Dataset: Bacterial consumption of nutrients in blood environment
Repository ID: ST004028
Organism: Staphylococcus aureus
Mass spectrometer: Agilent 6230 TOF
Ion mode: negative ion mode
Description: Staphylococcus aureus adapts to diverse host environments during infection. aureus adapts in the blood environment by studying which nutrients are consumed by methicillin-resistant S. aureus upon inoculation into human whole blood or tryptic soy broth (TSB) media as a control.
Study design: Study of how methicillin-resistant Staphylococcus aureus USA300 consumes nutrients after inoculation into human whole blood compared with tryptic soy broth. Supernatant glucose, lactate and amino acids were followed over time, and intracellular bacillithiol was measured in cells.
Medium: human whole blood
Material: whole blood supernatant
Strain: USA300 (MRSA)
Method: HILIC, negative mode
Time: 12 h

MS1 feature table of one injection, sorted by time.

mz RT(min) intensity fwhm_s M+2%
306.925 17.49 9.1e3 33 -
506.863 17.49 8.3e3 77 -
252.938 17.49 7.4e3 21 -
175.963 17.49 7.3e3 13 -
195.934 17.49 7.1e3 5 -
482.856 17.49 5.8e3 16 -
276.923 17.51 6.3e3 8 -
528.837 17.51 6.0e3 7 -
322.922 17.53 6.7e3 14 -
221.954 17.53 6.4e3 22 -
544.838 17.53 6.3e3 7 -
294.946 17.54 7.6e3 23 -
289.936 17.54 7.4e3 9 -
444.886 17.54 7.2e3 7 -
454.859 17.54 6.2e3 20 -
590.804 17.54 5.9e3 20 -
1038.002 17.56 8.2e3 24 -
354.919 17.58 8.3e3 8 -
196.950 17.59 1.0e4 18 -
398.903 17.59 7.5e3 49 -
352.914 17.59 6.8e3 16 -
530.826 17.61 6.0e3 64 -
360.888 17.63 7.2e3 52 -
290.935 17.64 9.4e3 13 -
464.850 17.64 5.9e3 21 -
354.924 17.66 8.6e3 14 -
111.860 17.68 1.2e4 16 -
168.981 17.68 9.3e3 217 -
422.862 17.68 6.4e3 81 -
532.833 17.69 6.8e3 38 -
346.905 17.71 9.7e3 7 -
236.946 17.71 7.3e3 47 -
582.847 17.71 7.3e3 14 -
284.947 17.71 6.6e3 9 -
454.866 17.71 6.4e3 7 -
464.845 17.71 6.1e3 9 -
358.904 17.71 5.9e3 9 -
486.867 17.73 7.7e3 38 -
90.135 17.74 1.5e4 26 -
212.956 17.74 1.2e4 18 -
1038.007 17.74 8.2e3 9 -
528.842 17.78 6.2e3 45 -
498.841 17.78 5.8e3 49 -
196.946 17.79 1.1e4 6 -
317.940 17.79 7.3e3 112 -
544.835 17.79 5.9e3 13 -
195.935 17.79 5.9e3 16 -
240.931 17.81 1.1e4 91 -
456.877 17.81 6.5e3 23 -
252.932 17.81 6.4e3 15 -
476.856 17.81 5.8e3 50 -
195.940 17.83 6.4e3 6 -
468.862 17.83 6.1e3 44 -
466.871 17.84 8.3e3 46 -
354.919 17.84 7.3e3 9 -
294.947 17.84 7.2e3 13 -
959.996 17.84 6.4e3 174 -
283.003 17.86 1.0e4 335 -
460.866 17.86 7.4e3 69 -
290.934 17.88 1.0e4 18 -
566.852 17.88 7.7e3 13 -
143.983 17.88 6.1e3 67 -
212.957 17.89 1.2e4 11 -
258.922 17.91 8.6e3 15 -
289.941 17.91 8.3e3 14 -
470.868 17.91 7.0e3 92 -
524.830 17.91 6.6e3 40 -
276.923 17.91 6.4e3 15 -
318.931 17.93 6.7e3 24 -
209.933 17.94 1.7e4 12 -
236.949 17.94 6.6e3 10 -
209.957 17.96 1.8e4 20 -
444.889 17.96 7.7e3 6 -
175.965 17.96 7.1e3 43 -
294.946 17.96 6.4e3 4 -
354.922 17.98 7.9e3 9 -
422.855 17.98 6.5e3 9 -
252.935 17.99 7.1e3 22 -
1021.627 18.03 1.3e4 17 -
352.915 18.03 7.7e3 14 -
276.922 18.03 7.3e3 28 -
470.864 18.03 6.2e3 12 -
116.927 18.03 6.1e3 34 -
209.970 18.04 1.7e4 12 -
362.887 18.04 1.6e4 30 -
424.888 18.04 6.9e3 47 -
284.945 18.06 8.7e3 44 -
190.936 18.06 6.4e3 5 -
454.866 18.06 6.2e3 13 -
464.846 18.06 6.0e3 31 -
171.064 18.09 8.2e3 170 -
306.927 18.11 9.3e3 25 -
550.861 18.11 9.1e3 116 -
484.870 18.11 7.6e3 102 -
116.956 18.11 6.6e3 44 -
155.005 18.13 3.0e4 86 -
430.868 18.13 1.1e4 167 -
338.898 18.13 7.1e3 30 -
290.938 18.14 1.1e4 8 -
258.922 18.14 8.0e3 18 -
276.927 18.14 6.2e3 11 -
294.945 18.16 7.3e3 12 -
205.960 18.18 8.1e3 128 -
111.862 18.19 1.2e4 6 -
362.931 18.19 8.5e3 12 -
534.851 18.21 5.9e3 13 -
335.926 18.21 5.8e3 51 -
196.948 18.23 1.3e4 59 -
452.859 18.23 7.1e3 87 -
195.936 18.23 6.6e3 19 -
211.955 18.24 8.8e3 12 -
289.940 18.24 8.2e3 13 -
490.874 18.26 8.8e3 75 -
294.898 18.26 7.7e3 4 -
396.910 18.26 7.1e3 14 -
514.842 18.26 6.2e3 60 -
456.872 18.26 5.8e3 12 -
217.018 18.28 6.9e3 28 -
342.993 18.29 9.9e3 209 -
368.899 18.32 1.4e4 114 -
466.871 18.32 7.4e3 38 -
352.908 18.32 6.6e3 6 -
268.974 18.32 6.1e3 12 -
281.941 18.34 1.0e4 207 -
532.832 18.34 7.1e3 55 -
524.829 18.34 6.2e3 32 -
190.934 18.34 6.2e3 13 -
177.945 18.34 6.1e3 89 -
362.882 18.36 1.5e4 23 -
482.858 18.36 6.6e3 46 -
582.843 18.36 6.5e3 46 -
1038.004 18.37 1.0e4 54 -
258.919 18.39 8.8e3 43 -
490.877 18.39 8.3e3 13 -
289.942 18.41 9.2e3 38 -
190.932 18.42 8.3e3 23 -
434.872 18.42 6.3e3 22 -
212.955 18.44 1.3e4 50 -
530.830 18.44 6.9e3 54 -
474.873 18.44 6.2e3 13 -
456.876 18.46 6.6e3 38 -
338.902 18.46 6.5e3 74 -
454.858 18.47 6.7e3 32 -
318.932 18.49 7.3e3 12 -
534.853 18.49 6.2e3 37 -
360.891 18.51 7.5e3 13 -
470.865 18.51 6.8e3 11 -
544.828 18.51 5.9e3 8 -
268.972 18.52 6.1e3 22 -
482.857 18.54 6.8e3 21 -
498.841 18.56 6.2e3 28 -
234.918 18.57 9.4e3 115 -
446.872 18.57 6.8e3 17 -
211.957 18.59 9.3e3 8 -
407.900 18.59 6.7e3 210 -
236.949 18.61 7.9e3 23 -
195.936 18.62 7.4e3 17 -
252.935 18.66 7.1e3 26 -
444.885 18.67 7.8e3 69 -
528.840 18.67 6.5e3 34 -
448.862 18.67 6.3e3 31 -
111.862 18.69 1.2e4 17 -
1035.792 18.69 1.0e4 11 -
354.921 18.71 8.6e3 43 -
231.955 18.71 6.6e3 55 -
116.956 18.71 6.4e3 7 -
76.958 18.71 6.0e3 270 -
490.878 18.72 7.9e3 7 -
122.975 18.72 5.9e3 114 -
344.907 18.72 5.8e3 7 -
211.955 18.76 8.8e3 5 -
444.882 18.76 7.1e3 13 -
396.909 18.76 7.0e3 63 -
281.005 18.77 1.2e4 67 -
351.926 18.77 8.2e3 16 -
398.902 18.77 7.7e3 52 -
490.868 18.77 7.5e3 14 -
362.886 18.79 1.6e4 24 -
474.882 18.79 7.4e3 15 -
290.998 18.79 6.3e3 68 -
352.915 18.81 8.1e3 27 -
206.959 18.81 7.6e3 149 -
462.844 18.81 5.8e3 9 -
90.136 18.82 1.4e4 13 -
440.879 18.82 9.9e3 120 -
396.914 18.82 7.7e3 11 -
582.846 18.82 7.0e3 17 -
360.887 18.82 6.9e3 35 -
262.930 18.84 1.0e4 152 -
306.926 18.84 9.3e3 47 -
544.834 18.84 7.3e3 31 -
318.930 18.84 7.2e3 17 -
454.859 18.84 6.4e3 8 -
128.970 18.87 1.2e4 11 -
460.870 18.87 6.3e3 10 -
231.957 18.87 6.3e3 8 -
190.933 18.89 6.6e3 31 -
468.866 18.89 5.9e3 16 -
486.867 18.92 7.8e3 115 -
470.868 18.92 7.6e3 53 -
